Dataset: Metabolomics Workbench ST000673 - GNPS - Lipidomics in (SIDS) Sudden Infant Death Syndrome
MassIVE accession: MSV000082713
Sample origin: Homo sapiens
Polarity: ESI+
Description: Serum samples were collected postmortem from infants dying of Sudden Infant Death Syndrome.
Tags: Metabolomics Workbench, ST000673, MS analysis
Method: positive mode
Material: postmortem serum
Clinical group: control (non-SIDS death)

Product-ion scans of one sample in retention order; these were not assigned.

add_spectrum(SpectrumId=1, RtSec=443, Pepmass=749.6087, mz=[184.0727,185.0759,186.0779,606.5513,607.5570,608.5605,749.6078], height=[109,38,28,26,19,106,999])

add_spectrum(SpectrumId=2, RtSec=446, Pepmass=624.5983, mz=[59.0645,183.1748,211.2131,264.2711,297.2745,327.2526,353.2667,379.2827,383.3136,463.3676,491.4000,547.4689,588.5732,589.5137,606.5518,606.5903,607.5580,624.6016], height=[142,23,22,36,41,256,46,147,20,41,44,113,37,36,43,64,23,999])

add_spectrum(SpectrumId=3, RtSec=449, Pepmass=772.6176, mz=[184.0736,631.5641,772.6138], height=[166,256,999])

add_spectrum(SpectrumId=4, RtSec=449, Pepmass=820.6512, mz=[184.0735,762.5975], height=[173,999])

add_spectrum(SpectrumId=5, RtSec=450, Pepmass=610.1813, mz=[221.0830,266.9975,281.0520,311.2572,313.2750,337.2726,339.2883,355.0699,400.9861,575.5016,593.5133,610.1803], height=[79,85,102,483,108,95,447,458,40,910,107,999])

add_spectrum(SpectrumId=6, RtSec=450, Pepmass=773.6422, mz=[184.0729,185.0755,631.5630,632.5677,762.5994], height=[765,74,68,999,106])

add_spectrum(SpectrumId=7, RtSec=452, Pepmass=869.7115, mz=[184.0730,811.6636,869.7125], height=[146,999,141])

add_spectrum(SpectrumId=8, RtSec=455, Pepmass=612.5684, mz=[313.2723,314.2776,315.2803,337.2746,338.2766,339.2801,577.5089,595.5220], height=[213,379,251,149,297,271,999,88])

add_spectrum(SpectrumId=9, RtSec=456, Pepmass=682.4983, mz=[496.2673,497.2701,552.3293,553.3328,608.3865,609.3967,665.4576], height=[56,87,65,140,46,228,999])

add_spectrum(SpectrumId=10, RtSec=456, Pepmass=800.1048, mz=[184.0736,627.5353,628.5174,628.5359,658.5857,751.5179,752.5297,788.6093,789.6166,790.6153,800.1093], height=[812,121,47,48,54,168,98,999,750,41,361])

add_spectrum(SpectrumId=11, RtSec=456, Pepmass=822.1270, mz=[184.0730,627.5310,638.5855,639.5920,681.5769,762.5823,763.5859,763.6097,764.5999,764.6265,774.5494,774.5788,788.6190,789.6306,810.5942,811.6103,812.5933,822.1288], height=[999,122,106,84,277,167,195,258,226,92,59,70,297,71,943,72,90,375])

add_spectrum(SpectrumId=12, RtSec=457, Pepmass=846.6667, mz=[184.0733,788.6129,846.6623], height=[105,999,245])

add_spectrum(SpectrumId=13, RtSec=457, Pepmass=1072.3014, mz=[223.0620,266.9960,281.0500,297.0836,341.0198,355.0697,371.1012,415.0348,429.0854,445.1145,503.1034,519.1348,577.1089,665.4492,788.6164,810.5941,1037.2683,1072.2991], height=[14,12,40,12,47,157,136,15,114,98,42,26,12,13,10,10,115,999])

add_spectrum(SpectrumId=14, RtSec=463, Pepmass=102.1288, mz=[58.0693,60.0487,60.0847,74.0991,102.1290], height=[166,862,220,98,999])

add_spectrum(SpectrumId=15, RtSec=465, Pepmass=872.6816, mz=[184.0727,814.6291], height=[118,999])

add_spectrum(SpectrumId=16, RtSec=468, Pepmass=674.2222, mz=[614.1757,616.1737,674.2217], height=[467,999,236])

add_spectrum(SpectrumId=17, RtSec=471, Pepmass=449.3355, mz=[59.0644,366.2098,419.3158,432.3206,449.3369], height=[772,36,216,44,999])

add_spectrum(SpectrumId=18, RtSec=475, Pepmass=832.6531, mz=[184.0727,361.2830,387.2916,472.3521,484.2856,517.8492,612.6092,627.5370,630.6147,649.5205,691.5995,772.5970,773.5073,774.6331,774.6831,788.5979,803.1210,832.6522], height=[48,13,15,24,9,13,33,9,20,51,19,12,52,116,9,9,47,999])

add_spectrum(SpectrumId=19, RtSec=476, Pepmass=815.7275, mz=[184.0730,185.0761,186.0778,797.6782], height=[999,392,148,101])

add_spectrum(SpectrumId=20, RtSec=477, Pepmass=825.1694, mz=[184.0727,185.0768,652.6006,653.6002,766.5449,776.5694,776.5972,777.5968,813.6842,814.6854,815.6824,825.1717], height=[918,88,177,104,73,65,200,268,982,999,97,418])

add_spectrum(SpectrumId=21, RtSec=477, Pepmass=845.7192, mz=[184.0728,787.6656,845.7126], height=[177,999,204])

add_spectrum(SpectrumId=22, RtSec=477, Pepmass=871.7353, mz=[184.0726,813.6812,871.7319], height=[159,999,154])

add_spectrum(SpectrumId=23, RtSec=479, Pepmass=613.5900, mz=[313.2740,314.2775,339.2897,340.2933,578.5208,596.5325], height=[252,264,172,272,999,82])

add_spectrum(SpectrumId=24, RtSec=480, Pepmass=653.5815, mz=[59.0636,263.2363,353.2697,354.2686,355.2838,356.2874,379.2849,380.2879,381.2997,382.3010,435.3457,436.3499,520.4446,575.5006,576.5047,636.5223], height=[308,44,69,65,910,999,461,611,57,67,63,92,75,52,874,52])

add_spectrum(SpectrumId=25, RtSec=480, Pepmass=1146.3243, mz=[266.9961,281.0533,297.0843,341.0198,355.0693,371.1021,415.0414,429.0886,445.1150,503.1100,519.1435,651.1190,835.6641,836.6660,1095.2402,1111.2771,1111.3271,1146.3186], height=[19,36,13,36,155,129,14,131,90,32,22,11,280,107,14,94,18,999])

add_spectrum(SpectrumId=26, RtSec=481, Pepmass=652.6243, mz=[263.2377,353.2701,355.2835,379.2841,381.2990,411.3462,435.3468,463.3770,575.5012,652.6269], height=[55,56,999,544,59,133,77,45,501,107])

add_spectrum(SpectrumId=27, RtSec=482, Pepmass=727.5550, mz=[427.3961,645.5251,665.5009,668.4890,669.4962,727.5450], height=[39,72,47,49,714,999])

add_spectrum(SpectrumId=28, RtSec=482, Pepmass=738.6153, mz=[118.0860,369.3451,437.3213,439.3005,439.3438,465.3541,467.3710,493.3883,521.4244,523.4703,549.4854,549.5177,577.5182,580.5421,587.4935,605.5449,703.5933,738.6166], height=[21,45,32,24,83,118,56,120,23,84,113,19,138,28,37,20,24,999])

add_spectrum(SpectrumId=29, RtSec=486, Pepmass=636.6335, mz=[59.0623,283.2505,310.3113,313.2759,337.2738,339.2912,537.5405,578.5712,578.5995,601.5153,601.5824,601.6055,618.5806,619.5183,619.5400,619.5745,619.6019,636.6367], height=[122,9,30,44,76,104,25,26,25,116,17,18,10,13,44,10,55,999])

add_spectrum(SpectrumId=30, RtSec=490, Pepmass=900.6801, mz=[184.0733,813.6062,813.6790,841.5668,842.6584,900.6811], height=[102,9,143,8,27,999])
